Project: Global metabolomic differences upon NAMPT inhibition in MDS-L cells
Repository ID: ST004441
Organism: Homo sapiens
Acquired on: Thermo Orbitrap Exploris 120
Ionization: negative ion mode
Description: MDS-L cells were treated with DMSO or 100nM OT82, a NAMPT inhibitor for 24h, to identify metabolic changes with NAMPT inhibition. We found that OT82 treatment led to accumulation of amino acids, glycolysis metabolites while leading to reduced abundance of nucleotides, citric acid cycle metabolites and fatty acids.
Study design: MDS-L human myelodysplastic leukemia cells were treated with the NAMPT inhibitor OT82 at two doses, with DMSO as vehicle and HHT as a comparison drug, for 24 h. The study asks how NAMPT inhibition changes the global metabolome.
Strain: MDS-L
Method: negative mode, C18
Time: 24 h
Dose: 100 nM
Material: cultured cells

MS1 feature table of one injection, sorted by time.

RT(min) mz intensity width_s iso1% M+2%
3.76 417.322 4.6e4 2 - -
3.76 242.958 4.2e4 2 - -
3.76 348.203 4.0e4 6 - -
3.76 130.957 4.0e4 3 - -
3.76 319.140 3.9e4 2 - -
3.76 403.289 3.8e4 3 - -
3.76 333.119 3.7e4 2 - -
3.76 470.261 3.5e4 2 - -
3.76 201.077 3.2e5 4 - -
3.76 341.109 1.6e5 2 - -
3.76 155.874 1.5e5 3 - -
3.76 161.936 1.5e5 2 - -
3.76 289.129 1.4e5 3 - -
3.76 241.108 1.3e5 3 - -
3.76 271.119 1.2e5 3 - -
3.76 459.045 1.2e5 2 - -
3.76 401.130 1.1e5 1 - -
3.76 449.294 1.0e5 4 - -
3.76 345.155 8.9e4 4 - -
3.76 260.971 8.9e4 2 - -
3.76 207.106 7.6e4 4 - -
3.76 786.529 7.3e4 3 - -
3.76 286.987 7.0e4 5 - -
3.76 812.545 6.7e4 5 71 -
3.76 411.170 6.5e4 2 - -
3.76 383.317 6.4e4 2 - -
3.76 299.150 6.2e4 4 - -
3.76 387.115 6.1e4 1 - -
3.76 409.311 6.1e4 1 - -
3.76 69.009 5.9e4 4 - -
3.76 285.134 5.7e4 5 - -
3.76 361.150 5.5e4 3 - -
3.76 187.025 5.3e4 3 - -
3.76 85.004 5.2e4 4 - -
3.76 104.954 4.9e4 3 - -
3.76 202.929 4.4e4 1 - -
3.76 347.171 4.0e4 2 - -
3.76 403.197 3.8e4 2 - -
3.76 253.217 3.7e4 6 - -
3.77 167.837 2.7e5 1 - -
3.77 738.508 1.3e5 3 - -
3.77 617.483 9.8e4 3 - -
3.77 171.832 9.2e4 2 - -
3.77 144.923 8.1e4 4 - -
3.77 377.086 6.8e4 1 - -
3.77 687.578 4.9e4 2 - -
3.77 389.182 4.1e4 2 - -
3.77 275.150 3.9e4 2 - -
3.77 748.529 2.5e5 3 60 -
3.77 169.834 1.9e5 2 - -
3.77 746.513 7.9e4 3 - -
3.78 722.513 2.8e5 3 46 -
3.78 764.524 1.7e5 3 54 25
3.78 826.561 1.4e5 3 58 -
3.78 720.498 1.2e5 3 - -
3.78 167.033 6.8e4 1 - -
3.78 838.560 5.5e4 4 - -
3.78 801.575 3.6e4 2 - -
3.78 854.592 3.0e4 2 - -
3.78 172.958 1.9e5 23 - -
3.78 778.560 1.6e5 3 52 -
3.78 761.582 1.0e5 3 44 -
3.78 208.935 9.9e4 3 - -
3.78 844.608 9.8e4 3 75 -
3.78 868.608 8.3e4 3 47 -
3.78 866.592 7.3e4 3 46 -
3.78 739.511 5.9e4 2 - -
3.78 210.931 5.7e4 2 - -
3.78 871.691 5.0e4 3 82 -
3.78 582.378 3.7e4 3 - -
3.78 122.025 3.6e4 1 - -
3.78 804.612 3.2e4 2 - -
3.78 464.375 2.2e5 2 26 -
3.78 804.576 1.5e5 3 46 -
3.78 816.576 1.5e5 4 47 -
3.78 75.009 1.3e5 4 - -
3.78 708.446 7.4e4 3 - -
3.78 733.550 7.3e4 3 48 -
3.78 482.254 6.2e4 2 - -
3.78 157.872 5.8e4 2 - -
3.78 461.375 4.4e4 2 - -
3.78 215.033 3.8e4 2 - -
3.78 830.592 3.7e4 1 - -
3.78 790.560 3.7e4 2 - -
3.78 747.566 3.4e4 2 - -
3.79 188.018 1.8e5 1 - -
3.79 171.028 1.7e5 2 - -
3.79 164.929 1.3e5 2 - -
3.79 201.113 1.2e5 3 - -
3.79 136.967 1.1e5 2 - -
3.79 220.960 9.6e4 1 - -
3.79 472.339 8.8e4 2 - -
3.79 317.977 8.6e4 1 - -
3.79 347.003 8.4e4 2 - -
3.79 230.028 7.8e4 1 - -
3.79 158.911 6.9e4 1 - -
3.79 271.940 6.7e4 2 - -
3.79 129.976 6.6e4 1 - -
3.79 157.012 6.5e4 1 - -
3.79 287.994 5.4e4 2 - -
3.79 358.995 5.0e4 1 - -
3.79 802.560 4.7e4 3 - -
3.79 159.103 4.4e4 3 - -
3.79 348.999 3.6e4 1 - -
3.79 194.989 3.3e4 2 - -
3.79 802.597 3.1e4 2 - -
3.79 180.957 3.5e5 2 - -
3.79 269.889 2.9e5 1 - -
3.79 223.020 2.8e5 2 - -
3.79 156.991 2.7e5 2 - -
3.79 271.888 2.4e5 1 - -
3.79 156.912 2.1e5 2 - -
3.79 227.794 2.1e5 1 - -
3.79 174.002 1.9e5 1 - -
3.79 217.003 1.9e5 3 - -
3.79 182.955 1.7e5 2 - -
3.79 305.023 1.4e5 1 - -
3.79 291.007 1.4e5 1 - -
3.79 157.087 1.3e5 5 - -
3.79 177.968 1.1e5 1 - -
3.79 98.907 1.1e5 2 - -
3.79 209.004 1.1e5 2 - -
3.79 138.860 1.0e5 2 - -
3.79 218.958 9.5e4 1 - -
3.79 119.035 9.4e4 15 - -
3.79 316.979 9.2e4 1 - -
3.79 173.118 9.0e4 2 - -
3.79 201.026 8.6e4 1 - -
3.79 373.010 8.2e4 1 - -
3.79 315.181 7.6e4 4 - -
3.79 215.129 7.5e4 4 - -
3.79 526.294 7.1e4 2 - -
3.79 217.960 7.0e4 1 - -
3.79 238.969 6.9e4 1 - -
3.79 112.923 6.5e4 2 - -
3.79 251.838 6.3e4 1 - -
3.79 142.975 5.4e4 2 - -
3.79 100.904 5.1e4 1 - -
3.79 387.026 5.1e4 1 - -
3.79 122.951 4.9e4 2 - -
3.79 202.987 4.9e4 1 - -
3.79 148.907 3.8e4 2 - -
3.80 236.879 3.8e5 1 - -
3.80 125.899 3.6e5 2 - -
3.80 272.883 3.2e5 1 18 -
3.80 127.897 2.1e5 2 - -
3.80 187.840 1.8e5 1 - -
3.80 185.118 1.8e5 1 - -
3.80 265.148 1.8e5 1 - -
3.80 189.838 1.6e5 1 - -
3.80 336.776 1.4e5 1 - -
3.80 243.160 1.3e5 2 - -
3.80 105.955 1.2e5 2 - -
3.80 149.061 1.2e5 1 - -
3.80 297.153 1.1e5 2 - -
3.80 229.145 1.1e5 2 - -
3.80 227.129 1.1e5 1 - -
3.80 187.134 9.6e4 2 - -
3.80 240.876 9.2e4 1 - -
3.80 312.731 9.0e4 1 - -
3.80 225.113 6.4e4 3 - -
3.80 183.103 5.4e4 2 - -
3.80 759.566 4.2e4 3 - -
3.80 88.040 4.2e4 4 - -
3.80 83.050 3.7e4 4 - -
3.80 227.015 2.5e4 13 - -
3.80 238.877 3.7e5 1 - -
3.80 149.945 3.5e5 2 - -
3.80 242.176 3.3e5 1 - -
3.80 216.830 2.8e5 1 - -
3.80 311.169 2.6e5 1 - -
3.80 103.957 2.6e5 2 - -
3.80 277.874 2.4e5 1 - -
3.80 118.927 2.3e5 11 - -
3.80 162.931 2.1e5 1 - -
3.80 436.343 1.4e5 2 29 -
3.80 89.941 1.4e5 2 - -
3.80 429.333 1.3e5 2 26 -
3.80 205.867 1.3e5 2 - -
3.80 278.871 1.2e5 1 - -
3.80 515.681 1.1e5 1 - -
3.80 514.673 8.5e4 1 - -
3.80 91.939 7.6e4 2 - -
3.80 146.908 7.6e4 2 - -
3.80 343.213 5.5e4 2 - -
3.80 309.174 5.3e4 1 - -
3.80 218.828 5.2e4 1 - -
3.80 116.072 5.1e4 3 - -
3.80 241.145 4.0e4 2 - -
3.80 178.874 4.0e4 1 - -
3.80 422.328 3.4e4 1 - -
3.80 306.077 3.1e4 2 - -
3.80 178.964 2.6e4 2 - -
3.81 98.972 3.6e5 2 - -
3.81 238.913 2.2e5 1 - -
3.81 325.184 1.6e5 2 - -
3.81 354.852 1.4e5 1 - -
3.81 203.869 1.4e5 2 - -
3.81 174.954 1.1e5 3 - -
3.81 178.945 1.0e5 2 - -
